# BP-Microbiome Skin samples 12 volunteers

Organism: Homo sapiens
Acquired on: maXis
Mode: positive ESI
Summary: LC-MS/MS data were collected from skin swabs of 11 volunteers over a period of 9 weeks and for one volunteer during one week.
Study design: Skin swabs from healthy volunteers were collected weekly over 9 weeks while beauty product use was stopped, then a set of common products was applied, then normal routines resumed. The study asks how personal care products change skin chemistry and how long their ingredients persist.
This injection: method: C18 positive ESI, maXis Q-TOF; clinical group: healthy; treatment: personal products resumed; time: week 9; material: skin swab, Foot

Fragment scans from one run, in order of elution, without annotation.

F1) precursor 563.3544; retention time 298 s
<pre>
{99.043, 495}
{118.081, 546}
{137.091, 538}
{149.093, 675}
{167.105, 478}
{234.115, 470}
{251.127, 478}
{280.286, 495}
{316.198, 478}
{323.168, 563}
{365.279, 487}
{402.209, 478}
{529.286, 521}
{563.354, 999}
</pre>

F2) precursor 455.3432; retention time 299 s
<pre>
{126.046, 442}
{135.081, 575}
{140.065, 999}
{178.052, 521}
{245.143, 451}
{261.216, 654}
{265.196, 840}
{269.173, 486}
{295.088, 442}
{312.065, 460}
{338.202, 451}
{368.920, 486}
{391.265, 433}
{393.230, 442}
</pre>

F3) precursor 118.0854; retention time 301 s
<pre>
{80.534, 19}
{118.085, 999}
</pre>

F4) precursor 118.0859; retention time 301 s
<pre>
{114.153, 150}
{118.086, 999}
</pre>

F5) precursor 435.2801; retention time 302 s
<pre>
{135.118, 811}
{139.042, 682}
{198.029, 999}
{211.144, 505}
{222.201, 635}
{228.125, 505}
{246.134, 600}
{315.064, 600}
{359.233, 764}
{365.222, 647}
{373.217, 588}
{401.249, 553}
{417.266, 647}
{419.250, 623}
</pre>

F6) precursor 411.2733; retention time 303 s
<pre>
{123.038, 393}
{137.078, 500}
{185.123, 459}
{209.124, 663}
{229.111, 475}
{245.159, 401}
{275.142, 401}
{279.199, 393}
{320.265, 459}
{351.222, 581}
{393.230, 508}
{393.277, 835}
{409.301, 410}
{411.271, 999}
</pre>

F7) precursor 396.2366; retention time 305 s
<pre>
{113.051, 832}
{129.068, 908}
{133.106, 817}
{177.133, 893}
{207.145, 817}
{209.124, 984}
{225.159, 817}
{233.151, 999}
{317.216, 847}
{330.687, 908}
{337.109, 772}
{360.209, 817}
{363.222, 802}
{379.170, 756}
</pre>

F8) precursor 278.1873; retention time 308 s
<pre>
{149.022, 400}
{149.132, 368}
{173.102, 221}
{179.181, 589}
{185.979, 63}
{218.107, 536}
{219.142, 347}
{224.197, 379}
{225.909, 463}
{233.131, 294}
{239.075, 768}
{278.187, 999}
</pre>

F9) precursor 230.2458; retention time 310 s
<pre>
{82.940, 316}
{207.972, 174}
{211.097, 284}
{211.161, 342}
{213.141, 329}
{230.243, 999}
</pre>

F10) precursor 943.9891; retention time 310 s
<pre>
{104.116, 419}
{231.095, 338}
{339.211, 311}
{349.209, 344}
{441.037, 279}
{617.726, 269}
{629.376, 306}
{673.162, 295}
{693.077, 328}
{759.842, 252}
{788.749, 258}
{874.406, 317}
{939.751, 322}
{943.983, 999}
</pre>

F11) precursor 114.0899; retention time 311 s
<pre>
{88.028, 150}
{96.076, 155}
{97.063, 173}
{114.092, 999}
</pre>

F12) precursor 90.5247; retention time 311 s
<pre>
{79.519, 314}
{88.022, 999}
</pre>

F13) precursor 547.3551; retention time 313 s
<pre>
{185.781, 441}
{200.133, 478}
{216.923, 558}
{264.045, 426}
{324.946, 419}
{413.207, 455}
{439.291, 426}
{509.009, 470}
{527.003, 632}
{527.322, 433}
{531.278, 455}
{534.771, 419}
{545.344, 984}
{547.355, 999}
</pre>

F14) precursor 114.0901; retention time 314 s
<pre>
{114.090, 999}
</pre>

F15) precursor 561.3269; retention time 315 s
<pre>
{100.045, 942}
{105.027, 771}
{123.084, 999}
{125.095, 942}
{155.112, 714}
{175.111, 799}
{181.123, 985}
{189.090, 771}
{195.052, 942}
{213.115, 856}
{259.170, 785}
{291.201, 728}
{355.179, 899}
{517.335, 814}
</pre>

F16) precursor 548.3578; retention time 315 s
<pre>
{143.103, 899}
{169.098, 799}
{185.129, 842}
{191.110, 942}
{197.081, 742}
{207.096, 771}
{243.180, 728}
{255.204, 942}
{303.146, 799}
{313.070, 756}
{371.203, 756}
{374.797, 999}
{410.218, 728}
{493.304, 842}
</pre>

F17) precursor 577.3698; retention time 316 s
<pre>
{199.127, 563}
{227.131, 999}
{247.133, 500}
{281.056, 516}
{337.090, 516}
{355.212, 500}
{370.131, 579}
{381.015, 468}
{387.234, 824}
{506.147, 516}
{557.334, 476}
{558.338, 642}
{575.321, 658}
{575.465, 674}
</pre>

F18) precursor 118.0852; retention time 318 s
<pre>
{77.691, 35}
{94.771, 168}
{99.636, 35}
{118.084, 999}
</pre>

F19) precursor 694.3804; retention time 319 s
<pre>
{147.003, 922}
{149.129, 999}
{189.123, 876}
{209.129, 861}
{213.130, 891}
{228.044, 845}
{281.186, 799}
{385.214, 984}
{473.229, 861}
{473.752, 968}
{485.309, 876}
{512.319, 968}
{621.363, 799}
{639.571, 814}
</pre>

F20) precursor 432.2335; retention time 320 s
<pre>
{119.084, 999}
{120.087, 615}
{129.075, 379}
{133.061, 884}
{135.079, 845}
{136.085, 318}
{172.997, 379}
{245.137, 340}
{281.135, 357}
{297.132, 779}
{317.754, 379}
{413.679, 384}
{415.213, 434}
{416.291, 329}
</pre>

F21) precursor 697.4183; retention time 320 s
<pre>
{143.100, 666}
{168.101, 685}
{193.124, 599}
{207.142, 580}
{238.251, 561}
{252.142, 752}
{268.269, 542}
{286.267, 999}
{503.123, 590}
{640.406, 732}
{647.175, 523}
{678.386, 495}
{695.395, 894}
{695.439, 561}
</pre>

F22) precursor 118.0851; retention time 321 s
<pre>
{83.027, 23}
{118.087, 999}
</pre>

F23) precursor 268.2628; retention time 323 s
<pre>
{145.098, 271}
{157.930, 32}
{205.016, 292}
{223.120, 298}
{223.207, 149}
{223.852, 181}
{226.163, 32}
{226.965, 292}
{228.912, 223}
{254.104, 372}
{268.260, 999}
</pre>

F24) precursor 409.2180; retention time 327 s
<pre>
{133.099, 676}
{187.143, 720}
{188.072, 720}
{208.118, 794}
{222.118, 691}
{231.122, 661}
{241.015, 735}
{281.179, 691}
{287.164, 999}
{292.977, 749}
{328.183, 823}
{358.257, 676}
{359.236, 691}
{377.256, 779}
</pre>

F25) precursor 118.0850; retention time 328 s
<pre>
{91.047, 203}
{99.061, 107}
{100.027, 314}
{118.085, 999}
</pre>

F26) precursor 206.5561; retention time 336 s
<pre>
{98.992, 164}
{105.034, 999}
{106.034, 130}
{149.056, 285}
{160.991, 270}
{162.099, 222}
{178.994, 251}
{179.030, 410}
{195.048, 333}
{197.011, 198}
{197.034, 280}
{201.073, 106}
{201.194, 101}
{204.055, 507}
</pre>

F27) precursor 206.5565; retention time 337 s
<pre>
{90.082, 39}
{105.032, 999}
{122.888, 39}
{160.997, 148}
{170.094, 470}
{178.072, 458}
{178.997, 251}
{196.064, 213}
{197.012, 425}
{198.009, 309}
{199.071, 90}
{199.169, 135}
{204.058, 387}
</pre>

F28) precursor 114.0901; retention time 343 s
<pre>
{83.022, 106}
{114.090, 999}
</pre>

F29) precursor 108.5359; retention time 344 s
<pre>
{87.010, 557}
{98.012, 534}
{98.511, 999}
</pre>

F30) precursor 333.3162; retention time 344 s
<pre>
{90.973, 183}
{114.080, 187}
{135.109, 195}
{149.060, 999}
{150.063, 187}
{151.058, 198}
{155.102, 191}
{174.142, 183}
{234.221, 243}
{248.987, 273}
{282.257, 180}
{296.192, 176}
{296.291, 266}
{316.081, 187}
</pre>

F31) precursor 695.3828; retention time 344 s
<pre>
{141.127, 825}
{171.099, 825}
{177.093, 825}
{210.154, 872}
{226.950, 967}
{243.143, 999}
{279.093, 825}
{454.329, 920}
{459.109, 967}
{468.355, 825}
{508.256, 856}
{630.435, 825}
{676.349, 935}
{692.889, 841}
</pre>

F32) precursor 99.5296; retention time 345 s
<pre>
{87.005, 550}
{88.024, 999}
{97.030, 559}
</pre>

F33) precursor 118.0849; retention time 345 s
<pre>
{90.946, 105}
{109.394, 190}
{118.085, 999}
</pre>

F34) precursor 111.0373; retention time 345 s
<pre>
{87.001, 480}
{99.013, 999}
{100.031, 666}
{102.027, 679}
{108.014, 799}
{109.020, 146}
</pre>

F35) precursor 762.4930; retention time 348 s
<pre>
{99.890, 440}
{159.987, 455}
{167.098, 440}
{227.131, 999}
{261.162, 380}
{339.087, 373}
{349.280, 432}
{414.238, 380}
{422.145, 440}
{512.271, 418}
{539.373, 403}
{601.383, 418}
{678.533, 403}
{715.307, 380}
</pre>

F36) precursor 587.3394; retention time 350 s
<pre>
{126.095, 596}
{173.094, 613}
{211.198, 520}
{226.079, 487}
{275.152, 453}
{283.159, 672}
{325.286, 487}
{357.227, 445}
{359.274, 546}
{382.121, 495}
{399.247, 999}
{401.073, 529}
{449.317, 487}
{585.342, 487}
</pre>

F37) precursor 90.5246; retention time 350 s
<pre>
{79.016, 346}
{88.020, 999}
</pre>

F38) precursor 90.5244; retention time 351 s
<pre>
{79.018, 528}
{88.022, 407}
{90.524, 999}
</pre>

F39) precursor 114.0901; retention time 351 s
<pre>
{79.230, 131}
{114.090, 999}
</pre>

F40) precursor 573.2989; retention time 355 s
<pre>
{96.082, 238}
{137.129, 260}
{155.023, 241}
{173.018, 226}
{239.231, 419}
{288.888, 268}
{307.042, 253}
{313.275, 999}
{314.277, 648}
{319.092, 226}
{327.204, 241}
{554.374, 275}
{555.292, 268}
{571.448, 234}
</pre>

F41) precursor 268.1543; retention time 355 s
<pre>
{109.068, 381}
{137.131, 554}
{149.115, 563}
{151.110, 509}
{152.108, 518}
{153.088, 472}
{171.107, 500}
{207.173, 527}
{208.882, 309}
{208.943, 590}
{223.165, 445}
{232.918, 381}
{250.926, 300}
{251.198, 999}
</pre>

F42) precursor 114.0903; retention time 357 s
<pre>
{94.042, 48}
{103.133, 15}
{114.089, 999}
</pre>

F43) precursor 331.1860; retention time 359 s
<pre>
{77.004, 322}
{91.049, 245}
{105.029, 264}
{135.120, 250}
{141.131, 331}
{149.023, 259}
{149.056, 999}
{240.241, 269}
{248.260, 365}
{249.256, 303}
{253.217, 855}
{294.204, 255}
{295.282, 298}
{296.192, 331}
</pre>

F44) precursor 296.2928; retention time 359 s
<pre>
{103.036, 319}
{123.080, 319}
{149.139, 361}
{153.100, 312}
{158.963, 305}
{163.075, 389}
{181.120, 312}
{193.152, 319}
{250.108, 451}
{255.239, 437}
{279.173, 215}
{279.223, 395}
{294.214, 305}
{296.289, 999}
</pre>

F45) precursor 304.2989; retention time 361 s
<pre>
{106.038, 272}
{151.141, 420}
{153.088, 290}
{161.055, 409}
{163.073, 414}
{175.093, 454}
{186.079, 386}
{204.188, 278}
{212.235, 522}
{215.140, 318}
{258.179, 409}
{271.229, 272}
{288.139, 290}
{304.296, 999}
</pre>

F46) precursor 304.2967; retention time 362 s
<pre>
{109.068, 182}
{140.997, 189}
{145.076, 162}
{147.030, 192}
{163.078, 391}
{164.079, 172}
{199.138, 149}
{202.137, 250}
{207.125, 155}
{211.207, 172}
{212.236, 398}
{221.138, 182}
{221.194, 182}
{304.298, 999}
</pre>

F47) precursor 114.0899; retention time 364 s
<pre>
{75.023, 324}
{81.183, 120}
{114.093, 999}
</pre>

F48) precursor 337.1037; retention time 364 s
<pre>
{123.080, 371}
{163.115, 297}
{170.169, 297}
{179.111, 310}
{240.114, 223}
{257.987, 209}
{286.703, 162}
{287.151, 358}
{290.184, 452}
{291.194, 175}
{319.273, 351}
{321.757, 122}
{335.247, 203}
{337.107, 999}
</pre>

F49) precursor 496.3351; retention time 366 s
<pre>
{104.112, 405}
{111.077, 398}
{184.072, 999}
{241.728, 322}
{245.190, 316}
{262.088, 322}
{289.132, 348}
{408.878, 367}
{449.229, 329}
{461.318, 329}
{466.176, 341}
{470.914, 316}
{490.276, 373}
{493.371, 392}
</pre>

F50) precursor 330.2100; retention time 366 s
<pre>
{109.102, 390}
{131.081, 397}
{149.059, 886}
{174.108, 390}
{185.029, 999}
{195.136, 432}
{271.229, 524}
{279.219, 425}
{290.875, 397}
{293.219, 617}
{297.238, 779}
{313.144, 425}
{313.218, 425}
{323.650, 510}
</pre>

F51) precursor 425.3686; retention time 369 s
<pre>
{127.122, 199}
{141.084, 178}
{155.104, 208}
{215.026, 162}
{244.079, 211}
{258.997, 171}
{294.278, 147}
{309.265, 150}
{322.309, 999}
{323.310, 734}
{324.316, 280}
{365.124, 184}
{405.176, 169}
{425.368, 770}
</pre>

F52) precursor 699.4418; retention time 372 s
<pre>
{86.032, 184}
{115.038, 175}
{181.104, 188}
{235.172, 194}
{275.175, 227}
{331.190, 172}
{337.109, 194}
{372.177, 175}
{422.684, 184}
{497.308, 184}
{663.457, 203}
{679.387, 301}
{682.468, 191}
{699.439, 999}
</pre>

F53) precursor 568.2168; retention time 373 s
<pre>
{101.060, 259}
{105.033, 317}
{106.031, 317}
{149.058, 999}
{164.099, 264}
{215.187, 279}
{255.135, 259}
{322.314, 259}
{341.100, 572}
{489.268, 279}
{519.762, 317}
{553.312, 283}
{566.288, 269}
{566.454, 288}
</pre>

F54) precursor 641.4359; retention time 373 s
<pre>
{120.994, 409}
{137.130, 999}
{140.066, 409}
{197.093, 409}
{213.136, 389}
{226.950, 430}
{239.142, 416}
{279.186, 402}
{361.217, 402}
{363.260, 389}
{433.274, 472}
{454.338, 423}
{623.418, 451}
{639.418, 395}
</pre>

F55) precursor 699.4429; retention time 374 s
<pre>
{111.043, 532}
{169.095, 458}
{207.122, 523}
{223.028, 532}
{271.153, 654}
{289.142, 523}
{321.251, 458}
{328.323, 514}
{330.322, 495}
{363.928, 532}
{379.166, 532}
{397.253, 476}
{697.487, 476}
{699.444, 999}
</pre>

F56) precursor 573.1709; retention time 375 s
<pre>
{149.132, 147}
{150.062, 166}
{153.088, 147}
{179.098, 166}
{180.105, 169}
{235.132, 159}
{237.062, 138}
{365.132, 142}
{373.167, 145}
{389.176, 147}
{413.268, 171}
{539.367, 304}
{553.247, 135}
{573.175, 999}
</pre>

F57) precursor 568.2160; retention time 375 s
<pre>
{105.047, 458}
{139.108, 458}
{140.061, 442}
{149.060, 999}
{150.058, 420}
{163.075, 397}
{175.106, 480}
{193.088, 435}
{193.155, 450}
{239.121, 572}
{341.102, 420}
{342.105, 488}
{394.812, 496}
{469.268, 450}
</pre>

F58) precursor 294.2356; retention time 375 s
<pre>
{93.070, 390}
{121.107, 406}
{123.113, 414}
{124.083, 406}
{135.111, 520}
{149.020, 463}
{151.132, 642}
{163.113, 439}
{179.139, 796}
{181.088, 390}
{183.138, 471}
{235.168, 390}
{277.215, 999}
{292.695, 422}
</pre>

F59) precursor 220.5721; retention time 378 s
<pre>
{105.034, 303}
{106.034, 319}
{160.984, 282}
{161.103, 194}
{163.072, 241}
{178.998, 654}
{187.122, 382}
{197.007, 361}
{209.062, 999}
{209.826, 68}
{212.990, 277}
{215.017, 272}
{218.066, 366}
</pre>

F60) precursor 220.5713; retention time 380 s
<pre>
{105.032, 500}
{106.038, 500}
{149.137, 276}
{161.090, 354}
{172.872, 31}
{197.970, 302}
{209.061, 999}
{210.901, 78}
{215.020, 427}
{216.010, 78}
{217.784, 104}
{218.070, 463}
</pre>

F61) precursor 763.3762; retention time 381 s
<pre>
{133.085, 81}
{157.084, 96}
{203.056, 99}
{221.057, 108}
{321.142, 145}
{338.212, 96}
{365.136, 245}
{399.251, 118}
{419.266, 97}
{421.231, 999}
{422.236, 190}
{423.244, 162}
{432.219, 93}
{728.311, 115}
</pre>

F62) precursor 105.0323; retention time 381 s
<pre>
{76.901, 172}
{85.344, 23}
{92.523, 188}
{105.033, 999}
</pre>

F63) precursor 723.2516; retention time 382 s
<pre>
{127.111, 262}
{165.086, 272}
{181.115, 297}
{263.138, 302}
{365.141, 400}
{366.144, 490}
{379.258, 282}
{381.113, 999}
{382.114, 480}
{383.111, 381}
{398.970, 317}
{537.297, 341}
{707.655, 376}
{709.359, 311}
</pre>

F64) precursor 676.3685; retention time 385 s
<pre>
{95.083, 202}
{133.085, 229}
{161.133, 238}
{163.081, 242}
{267.226, 206}
{268.228, 206}
{277.167, 199}
{327.168, 202}
{351.170, 202}
{365.130, 999}
{366.128, 271}
{393.829, 199}
{394.239, 212}
{501.333, 209}
</pre>

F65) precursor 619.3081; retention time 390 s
<pre>
{139.082, 158}
{140.059, 154}
{147.083, 184}
{155.107, 158}
{163.120, 144}
{215.140, 139}
{265.109, 182}
{297.185, 168}
{307.220, 137}
{313.306, 144}
{499.362, 276}
{515.339, 139}
{616.769, 177}
{619.310, 999}
</pre>

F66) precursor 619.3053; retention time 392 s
<pre>
{85.059, 255}
{133.090, 376}
{222.068, 242}
{227.132, 364}
{292.978, 305}
{320.194, 301}
{323.225, 263}
{333.139, 222}
{341.187, 234}
{370.227, 247}
{499.361, 305}
{582.343, 255}
{600.072, 230}
{619.309, 999}
</pre>

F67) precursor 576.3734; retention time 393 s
<pre>
{171.105, 426}
{176.094, 406}
{187.146, 633}
{203.192, 466}
{227.130, 999}
{228.129, 446}
{229.123, 420}
{301.137, 646}
{372.239, 426}
{397.218, 493}
{397.260, 466}
{545.303, 453}
{558.340, 466}
{565.394, 420}
</pre>

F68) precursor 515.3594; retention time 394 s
<pre>
{83.089, 707}
{89.064, 595}
{133.085, 786}
{167.059, 640}
{189.109, 606}
{195.114, 741}
{289.098, 595}
{355.115, 662}
{372.177, 595}
{455.125, 696}
{457.819, 640}
{468.799, 685}
{499.338, 618}
{515.357, 999}
</pre>

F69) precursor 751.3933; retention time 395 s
<pre>
{115.121, 631}
{124.079, 491}
{130.161, 508}
{133.082, 999}
{140.062, 500}
{170.084, 549}
{186.139, 532}
{190.114, 483}
{272.146, 565}
{344.217, 491}
{371.215, 491}
{513.396, 532}
{568.235, 598}
{751.387, 712}
</pre>

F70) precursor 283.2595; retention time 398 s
<pre>
{97.118, 999}
{123.864, 440}
{125.093, 129}
{214.884, 118}
{217.901, 569}
{223.106, 64}
{239.148, 580}
{247.238, 365}
{251.225, 64}
{263.238, 204}
{265.253, 612}
{267.262, 118}
{275.162, 494}
</pre>

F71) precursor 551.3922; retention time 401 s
<pre>
{89.058, 370}
{127.151, 370}
{133.085, 503}
{178.118, 397}
{291.737, 303}
{299.214, 299}
{317.957, 279}
{459.290, 311}
{459.805, 307}
{542.886, 999}
{543.389, 822}
{545.356, 409}
{549.337, 397}
{551.389, 779}
</pre>

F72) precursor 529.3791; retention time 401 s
<pre>
{102.070, 496}
{124.076, 435}
{133.085, 999}
{146.094, 454}
{175.088, 429}
{177.112, 570}
{221.133, 827}
{320.294, 490}
{335.758, 490}
{428.261, 435}
{518.784, 454}
{520.862, 699}
{521.364, 827}
{529.387, 515}
</pre>

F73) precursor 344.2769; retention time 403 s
<pre>
{81.029, 433}
{82.980, 633}
{106.049, 899}
{133.097, 508}
{163.071, 999}
{163.121, 450}
{164.077, 524}
{192.178, 575}
{206.122, 624}
{241.188, 466}
{271.271, 441}
{305.057, 425}
{310.249, 441}
{342.257, 483}
</pre>

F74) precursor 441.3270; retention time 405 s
<pre>
{89.061, 778}
{97.104, 467}
{143.100, 443}
{177.112, 502}
{340.209, 467}
{341.207, 550}
{348.723, 646}
{349.220, 759}
{383.182, 580}
{432.819, 867}
{433.307, 772}
{433.795, 754}
{435.300, 658}
{435.793, 999}
</pre>

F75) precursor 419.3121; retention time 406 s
<pre>
{124.078, 382}
{133.087, 622}
{142.092, 340}
{166.097, 513}
{177.109, 999}
{232.132, 361}
{254.138, 392}
{285.173, 356}
{400.321, 345}
{410.801, 858}
{411.297, 371}
{411.793, 361}
{413.280, 722}
{417.363, 460}
</pre>

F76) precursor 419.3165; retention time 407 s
<pre>
{85.103, 510}
{102.067, 474}
{222.144, 518}
{272.198, 452}
{304.133, 445}
{318.196, 831}
{327.225, 525}
{329.194, 445}
{390.188, 503}
{395.177, 999}
{411.289, 875}
{411.801, 445}
{413.316, 474}
{417.712, 467}
</pre>

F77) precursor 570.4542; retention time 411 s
<pre>
{109.066, 232}
{133.083, 521}
{239.135, 239}
{271.179, 242}
{371.234, 326}
{403.246, 222}
{448.269, 219}
{487.360, 235}
{487.414, 225}
{488.368, 458}
{489.367, 313}
{553.424, 269}
{554.434, 424}
{570.461, 999}
</pre>

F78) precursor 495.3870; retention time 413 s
<pre>
{89.058, 601}
{115.074, 377}
{133.085, 335}
{135.105, 330}
{177.110, 445}
{178.107, 330}
{221.132, 335}
{257.246, 350}
{298.248, 356}
{327.199, 419}
{407.179, 361}
{484.859, 492}
{486.747, 335}
{495.383, 999}
</pre>

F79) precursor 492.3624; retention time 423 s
<pre>
{89.057, 640}
{133.084, 999}
{177.112, 680}
{221.137, 483}
{223.105, 296}
{232.125, 263}
{315.297, 318}
{343.280, 274}
{384.233, 622}
{393.237, 391}
{395.221, 633}
{483.854, 900}
{484.340, 465}
{486.315, 362}
</pre>

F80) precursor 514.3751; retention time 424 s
<pre>
{89.057, 699}
{125.135, 610}
{131.075, 583}
{133.088, 822}
{141.158, 592}
{164.097, 628}
{195.035, 628}
{210.105, 539}
{265.170, 663}
{361.712, 548}
{406.233, 707}
{414.759, 831}
{505.863, 999}
{506.367, 601}
</pre>

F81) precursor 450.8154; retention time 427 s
<pre>
{89.060, 249}
{133.086, 236}
{175.090, 154}
{177.115, 226}
{257.024, 157}
{269.222, 162}
{340.696, 164}
{349.243, 172}
{351.192, 421}
{369.296, 999}
{370.297, 259}
{370.388, 162}
{439.815, 275}
{449.257, 280}
</pre>

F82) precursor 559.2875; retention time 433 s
<pre>
{96.092, 53}
{199.146, 80}
{221.079, 48}
{239.092, 48}
{264.257, 49}
{265.195, 55}
{284.177, 56}
{285.148, 49}
{439.698, 50}
{441.371, 51}
{478.949, 73}
{479.389, 47}
{525.379, 64}
{559.287, 999}
</pre>

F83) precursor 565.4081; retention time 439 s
<pre>
{133.085, 476}
{177.112, 316}
{221.142, 313}
{327.747, 304}
{458.771, 204}
{509.254, 204}
{556.901, 999}
{557.383, 358}
{557.429, 198}
{557.901, 313}
{559.374, 612}
{559.862, 290}
{563.406, 245}
{565.408, 293}
</pre>

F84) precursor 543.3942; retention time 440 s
<pre>
{89.060, 616}
{102.066, 441}
{133.084, 999}
{177.113, 836}
{333.187, 403}
{428.261, 597}
{436.772, 433}
{437.284, 524}
{526.846, 467}
{534.882, 619}
{535.381, 429}
{537.359, 794}
{537.854, 463}
{543.390, 406}
</pre>

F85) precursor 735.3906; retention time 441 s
<pre>
{130.039, 155}
{147.118, 142}
{175.098, 150}
{325.971, 195}
{349.216, 142}
{453.159, 150}
{505.833, 160}
{553.357, 160}
{615.454, 193}
{616.500, 152}
{733.419, 150}
{733.455, 170}
{733.518, 162}
{735.390, 999}
</pre>

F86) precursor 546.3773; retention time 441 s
<pre>
{89.059, 999}
{117.089, 673}
{133.088, 810}
{166.094, 490}
{197.112, 516}
{275.227, 483}
{436.778, 490}
{439.769, 496}
{504.850, 496}
{535.373, 738}
{537.366, 627}
{537.873, 561}
{543.409, 738}
{544.408, 758}
</pre>

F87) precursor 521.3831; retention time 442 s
<pre>
{89.059, 999}
{133.085, 544}
{155.097, 531}
{177.111, 395}
{231.213, 291}
{265.164, 260}
{285.278, 316}
{414.758, 638}
{417.740, 305}
{468.845, 267}
{512.874, 999}
{513.873, 475}
{515.353, 260}
{521.386, 444}
</pre>

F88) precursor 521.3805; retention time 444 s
<pre>
{133.086, 768}
{167.110, 736}
{195.213, 747}
{210.139, 799}
{243.141, 641}
{249.143, 673}
{260.920, 673}
{371.777, 662}
{406.313, 704}
{417.230, 683}
{417.736, 652}
{485.349, 999}
{512.891, 820}
{519.376, 715}
</pre>

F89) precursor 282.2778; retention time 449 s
<pre>
{80.947, 311}
{83.085, 261}
{113.097, 286}
{132.989, 276}
{135.118, 246}
{143.123, 276}
{237.212, 216}
{240.268, 296}
{242.099, 286}
{247.243, 246}
{254.890, 251}
{259.881, 377}
{265.252, 216}
{282.276, 999}
</pre>

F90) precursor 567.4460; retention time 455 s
<pre>
{89.058, 431}
{99.115, 424}
{109.099, 525}
{125.097, 474}
{133.086, 783}
{168.114, 431}
{177.105, 999}
{184.075, 481}
{203.110, 481}
{203.170, 554}
{241.246, 510}
{242.257, 712}
{270.250, 424}
{413.207, 424}
</pre>

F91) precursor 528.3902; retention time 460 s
<pre>
{89.059, 355}
{124.079, 379}
{133.085, 999}
{155.106, 265}
{177.109, 358}
{293.726, 364}
{406.247, 373}
{414.760, 395}
{415.272, 364}
{417.238, 441}
{449.383, 308}
{519.875, 663}
{520.890, 422}
{522.348, 284}
</pre>
